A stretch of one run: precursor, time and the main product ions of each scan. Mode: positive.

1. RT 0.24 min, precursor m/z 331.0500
80.948	999
82.945	654
96.922	448
287.055	409
243.066	374
140.068	347
225.055	283
331.051	269
219.083	260
134.019	219

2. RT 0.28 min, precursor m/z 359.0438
359.044	999
269.048	561
199.990	189
287.059	165
204.024	139
301.038	122
132.003	99
257.048	88
62.982	85
255.032	79

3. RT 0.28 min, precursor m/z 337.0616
337.061	999
204.024	271
279.056	168
132.003	163
203.077	152
175.045	94
140.068	87
247.066	69
138.053	69
217.056	67

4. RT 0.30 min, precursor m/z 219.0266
177.061	999
159.051	988
82.945	671
85.028	655
98.975	494
116.986	479
134.996	263
62.982	161
90.977	145
87.977	90

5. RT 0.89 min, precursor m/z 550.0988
188.071	999
205.097	295
146.060	175
112.100	69
302.019	65
189.074	54
346.010	46
159.092	20
144.081	13
206.099	11

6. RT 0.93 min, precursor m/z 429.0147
331.045	999
287.055	414
243.066	302
225.055	166
305.067	95
136.062	91
269.045	80
115.948	74
87.993	68
104.999	67

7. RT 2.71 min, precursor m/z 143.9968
84.960	999
122.019	853
120.024	603
102.970	228
97.007	227
120.981	133
102.948	64
121.966	49
120.965	25
119.951	24

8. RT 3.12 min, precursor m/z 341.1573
341.157	999
298.027	40
202.159	29
51.920	20

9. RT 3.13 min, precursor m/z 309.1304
309.131	999
194.833	60
52.936	36

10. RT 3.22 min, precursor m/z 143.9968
122.019	999
84.960	943
120.024	617
97.008	274
102.970	241
120.981	113
121.966	94
102.013	54
120.965	26
56.965	24

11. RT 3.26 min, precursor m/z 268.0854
245.069	999
227.059	577
263.079	506
198.906	67
77.936	60
72.002	52

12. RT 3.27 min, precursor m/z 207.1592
84.960	999
143.997	342
102.970	305
125.986	200
149.060	93
120.981	67
198.035	67
168.874	47

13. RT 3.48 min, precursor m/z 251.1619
251.161	999
182.826	55
59.049	51
249.264	49
67.956	41

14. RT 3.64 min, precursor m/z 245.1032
245.103	999
173.058	398
165.091	275
230.079	156
135.941	67

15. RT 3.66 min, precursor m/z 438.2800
438.285	999
274.215	276
415.073	158
287.122	51
415.024	50
125.914	43

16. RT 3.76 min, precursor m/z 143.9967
122.019	999
84.960	936
120.023	612
97.008	261
102.970	220
121.966	198
120.981	119
79.018	62
88.023	55
120.965	52

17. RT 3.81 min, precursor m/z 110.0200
87.004	999
96.009	159
67.055	56
77.999	46
86.006	38
72.937	33
81.070	20
90.948	13

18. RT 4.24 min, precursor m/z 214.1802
149.940	999
131.930	391
90.903	138
95.086	44
172.955	44
141.001	42
173.000	39
167.951	36
131.974	33
195.130	26

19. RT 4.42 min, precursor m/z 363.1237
363.124	999
332.223	142
314.666	70
51.979	62

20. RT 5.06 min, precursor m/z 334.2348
334.235	999
316.262	105
193.202	60
134.863	59
105.033	58
152.893	57

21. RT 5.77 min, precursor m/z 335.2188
335.215	999
81.070	150
95.085	148
317.283	107
162.111	85
154.113	74
109.101	73

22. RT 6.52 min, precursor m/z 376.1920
335.166	999
353.178	303
333.150	146
269.091	71
201.227	59

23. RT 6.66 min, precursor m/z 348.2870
348.287	999
112.099	381
113.102	138
304.024	100
304.811	58
72.938	54
291.830	54
90.947	53

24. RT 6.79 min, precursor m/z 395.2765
395.277	999
355.192	105
337.182	43
261.954	27
335.167	22
307.818	18
143.167	18
140.096	18
51.044	15

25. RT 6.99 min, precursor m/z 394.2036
371.188	999
353.177	450
351.161	164
372.192	110
354.179	43
261.955	40
352.168	34
132.957	30
92.898	28
182.011	26

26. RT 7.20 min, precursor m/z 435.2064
371.188	999
353.179	376
412.192	132
323.094	108
257.922	72
367.155	64
207.157	64
347.955	64
372.188	60
249.954	56

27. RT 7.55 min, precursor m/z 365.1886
301.146	999
319.157	862
281.120	299
299.130	259
279.103	172
302.148	97
283.135	92
297.114	67
337.166	67
320.159	61

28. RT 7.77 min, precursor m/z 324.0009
264.988	999
239.009	301
198.954	252
196.998	229
212.969	217
324.001	188
238.001	175
251.980	160
158.959	155
107.058	71

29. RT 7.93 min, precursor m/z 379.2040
315.162	999
333.173	763
295.136	276
337.173	200
313.145	140
293.120	119
297.152	100
338.172	92
191.132	58
123.837	57

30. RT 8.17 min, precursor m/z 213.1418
149.941	999
131.930	403
213.142	116
90.903	108
167.951	79
172.956	62
145.042	49
88.076	33
129.048	26
148.968	14

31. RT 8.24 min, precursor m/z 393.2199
329.177	999
347.188	482
309.151	307
327.163	195
307.135	181
311.166	137
330.179	91
72.937	44
348.192	22
325.148	21

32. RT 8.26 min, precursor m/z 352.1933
329.177	999
347.188	461
309.151	409
307.135	276
327.162	270
311.166	169
325.145	110
330.180	101
72.937	91
70.958	49

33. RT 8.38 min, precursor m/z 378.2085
337.182	999
355.194	793
335.167	688
218.870	102
333.150	91
353.180	82
258.862	57
356.198	53
319.796	51
276.873	50

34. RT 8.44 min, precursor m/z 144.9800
121.966	999
62.929	201
103.956	110
144.982	30
122.970	13
80.940	11

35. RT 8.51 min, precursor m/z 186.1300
186.128	999
121.966	640
88.022	248
122.965	146
144.982	57
115.886	35
120.964	34
62.929	32
102.949	30

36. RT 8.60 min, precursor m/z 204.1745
113.964	999
131.974	475
204.175	103
154.990	89
72.937	73
90.948	30
112.967	29
130.977	16

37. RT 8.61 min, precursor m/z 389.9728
291.973	999
132.003	665
301.992	519
279.004	412
345.983	406
146.019	353
273.962	334
389.973	290
321.983	228
204.941	205

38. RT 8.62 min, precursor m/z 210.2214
210.222	999
128.951	565
146.961	380
119.957	108
88.968	53
83.086	45
155.974	37
152.006	31
117.959	30
95.086	25

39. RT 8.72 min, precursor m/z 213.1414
149.940	999
131.930	360
213.141	298
90.903	94
167.951	73
172.957	68
129.048	61
145.043	60
195.131	55
148.943	50

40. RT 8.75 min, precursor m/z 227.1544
227.154	999
90.976	75
91.054	42
69.070	37
178.187	36
132.944	35
68.089	34

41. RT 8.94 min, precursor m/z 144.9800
121.966	999
62.929	208
103.956	110
144.982	30
122.970	12

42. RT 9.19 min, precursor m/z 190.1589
190.159	999
149.024	144
182.038	35
75.891	31
168.059	30

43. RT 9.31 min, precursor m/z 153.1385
153.139	999
89.002	76
98.007	57
100.014	49
88.004	26
117.959	23
70.942	16
126.066	16
70.958	14
135.970	13

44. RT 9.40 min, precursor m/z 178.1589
178.159	999
155.975	299
88.021	70
155.933	59
140.951	55
140.818	47
122.144	43
102.948	43
55.998	40

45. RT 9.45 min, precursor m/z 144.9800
121.966	999
62.929	198
103.956	103
144.982	36
122.970	17

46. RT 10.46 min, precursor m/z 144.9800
121.966	999
62.929	189
103.956	116
144.982	30

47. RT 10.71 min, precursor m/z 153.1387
153.139	999
89.002	229
98.007	73
88.005	59
120.053	47
125.907	44
67.060	42
57.025	41

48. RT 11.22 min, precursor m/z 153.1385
153.138	999
89.002	228
98.007	63
97.010	54
88.004	44
101.011	42
83.064	34
71.059	32

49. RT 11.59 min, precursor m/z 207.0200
115.964	999
133.974	386
184.001	124
165.990	54
172.859	26
79.060	25
59.933	21

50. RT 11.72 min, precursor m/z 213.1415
213.142	999
149.941	415
145.043	380
129.048	243
195.131	208
131.930	113
90.903	34
179.099	32
197.112	27

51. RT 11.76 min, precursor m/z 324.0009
264.988	999
198.954	256
196.998	215
324.003	198
107.058	161
212.969	158
239.008	156
196.939	86
158.959	82
282.997	69

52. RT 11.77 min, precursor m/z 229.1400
211.126	999
229.138	190
207.001	149
207.019	85
179.007	80
212.127	74
153.138	64
164.991	41
180.002	40
205.003	37

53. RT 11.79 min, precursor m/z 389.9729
291.973	999
132.003	835
301.993	634
345.983	519
146.019	448
279.003	429
389.973	417
273.962	397
321.983	382
204.941	215

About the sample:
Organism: Rattus norvegicus
Acquired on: Q Exactive
Preparation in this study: Plasma extracted with methanol-water (4:1); reverse-phase C18 LC-MS/MS, positive electrospray, Q Exactive.
Material: blood plasma
Light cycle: normal light-dark
Latitude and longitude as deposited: 40.10 N, 102.50 W
Time: day 60
Strain: Sprague-Dawley
Extract: methanol-water (4:1)
Method: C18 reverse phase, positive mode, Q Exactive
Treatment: control diet
Study: ONR Primary - Rat - plasma
